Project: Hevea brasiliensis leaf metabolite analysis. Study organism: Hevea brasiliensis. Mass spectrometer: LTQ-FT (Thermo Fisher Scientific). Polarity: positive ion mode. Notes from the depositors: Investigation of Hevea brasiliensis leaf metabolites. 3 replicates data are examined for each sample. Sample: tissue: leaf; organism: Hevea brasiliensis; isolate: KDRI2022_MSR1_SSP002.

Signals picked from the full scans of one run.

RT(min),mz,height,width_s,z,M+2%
31.96,647.232,9.8e3,8,-,-
31.96,607.240,7.8e3,8,-,-
31.99,229.141,2.8e3,19,-,-
32.05,271.188,2.1e4,6,1,-
32.09,304.634,9.1e3,40,-,-
32.09,540.244,6.4e3,9,-,-
32.09,553.929,4.0e3,11,-,-
32.09,377.047,3.0e3,103,-,-
32.12,311.995,1.7e4,22,-,-
32.12,540.612,1.6e4,36,-,-
32.12,309.991,1.1e4,130,-,-
32.12,249.206,8.6e3,9,-,-
32.12,545.200,7.4e3,7,-,-
32.12,305.136,7.0e3,172,-,-
32.12,562.342,4.9e3,122,-,-
32.12,812.421,4.2e3,40,-,-
32.12,608.275,2.8e3,26,-,-
32.12,376.048,2.7e3,14,-,-
32.15,817.990,7.1e3,31,-,-
32.15,625.250,3.9e3,35,-,-
32.21,405.196,6.1e3,72,-,-
32.24,309.004,6.1e3,15,-,-
32.24,266.233,5.8e3,50,-,-
32.24,570.827,5.8e3,57,-,-
32.24,611.278,3.2e3,32,-,-
32.24,229.141,2.9e3,15,-,-
32.27,1124.650,1.1e4,81,-,-
32.27,405.207,6.7e3,15,-,-
32.27,818.414,4.8e3,28,2,-
32.30,271.188,2.2e4,16,-,-
32.30,304.641,1.1e4,87,2,-
32.30,818.968,5.0e3,20,-,-
32.30,541.280,5.0e3,33,-,-
32.30,359.746,3.7e3,22,-,-
32.30,608.775,3.1e3,25,-,-
32.33,470.357,8.0e3,37,-,-
32.33,208.039,7.4e3,87,-,-
32.33,579.270,3.1e3,18,-,-
32.33,380.042,3.1e3,33,-,-
32.33,613.212,2.8e3,13,-,-
32.36,415.198,7.0e3,43,-,-
32.36,311.001,5.7e3,23,-,-
32.40,371.149,4.5e3,12,-,-
32.43,568.239,1.7e4,14,-,-
32.43,236.185,1.1e4,12,-,-
32.43,308.567,9.4e3,9,-,-
32.43,491.336,7.9e3,46,1,-
32.43,297.576,5.7e3,7,-,-
32.43,573.173,3.5e3,16,-,-
32.43,405.214,2.8e3,26,-,-
32.46,614.140,2.2e4,9,2,-
32.46,573.195,2.1e4,14,1,-
32.46,619.200,2.0e4,12,1,-
32.46,399.142,1.7e4,14,-,-
32.46,1211.307,1.5e4,5,-,-
32.46,308.574,1.5e4,9,-,-
32.46,597.218,1.3e4,9,-,-
32.46,685.136,1.2e4,9,-,-
32.46,614.245,1.0e4,12,-,-
32.46,297.583,8.3e3,9,-,-
32.46,337.566,7.1e3,9,2,-
32.46,449.108,6.9e3,8,-,-
32.46,639.131,6.4e3,10,-,-
32.46,297.581,5.7e3,9,-,-
32.46,309.004,4.9e3,19,-,-
32.46,297.586,4.8e3,9,-,-
32.46,399.131,3.6e3,14,-,-
32.46,568.219,2.7e3,9,-,-
32.49,679.119,2.2e4,9,1,-
32.49,596.160,1.6e4,9,-,-
32.49,1189.324,9.7e3,7,-,-
32.49,1203.441,9.2e3,9,-,-
32.49,298.078,6.4e3,9,-,-
32.49,298.084,6.2e3,9,-,-
32.49,287.055,6.0e3,8,-,-
32.49,308.578,5.0e3,9,-,-
32.49,573.185,2.9e3,14,-,-
32.52,311.995,1.7e4,47,-,-
32.52,376.022,3.4e3,26,-,-
32.52,562.320,3.0e3,89,-,-
32.55,381.036,1.2e4,10,-,-
32.55,553.930,5.2e3,29,-,-
32.55,626.279,3.8e3,24,-,-
32.55,612.290,3.5e3,59,-,-
32.55,742.699,3.4e3,18,-,-
32.55,641.221,3.0e3,10,-,-
32.55,203.096,2.8e3,14,-,-
32.59,305.142,5.9e3,39,-,-
32.59,405.459,5.7e3,18,-,-
32.66,811.901,4.8e3,31,-,-
32.66,822.394,3.1e3,12,-,-
32.69,271.188,2.1e4,26,-,-
32.69,381.035,8.7e3,8,-,-
32.69,743.034,3.0e3,18,-,-
32.69,739.239,2.9e3,10,-,-
32.72,540.244,1.6e4,10,-,-
32.72,545.200,1.6e4,12,-,-
32.72,501.231,9.1e3,10,-,-
32.72,595.215,8.3e3,14,-,-
32.72,405.208,6.5e3,21,-,-
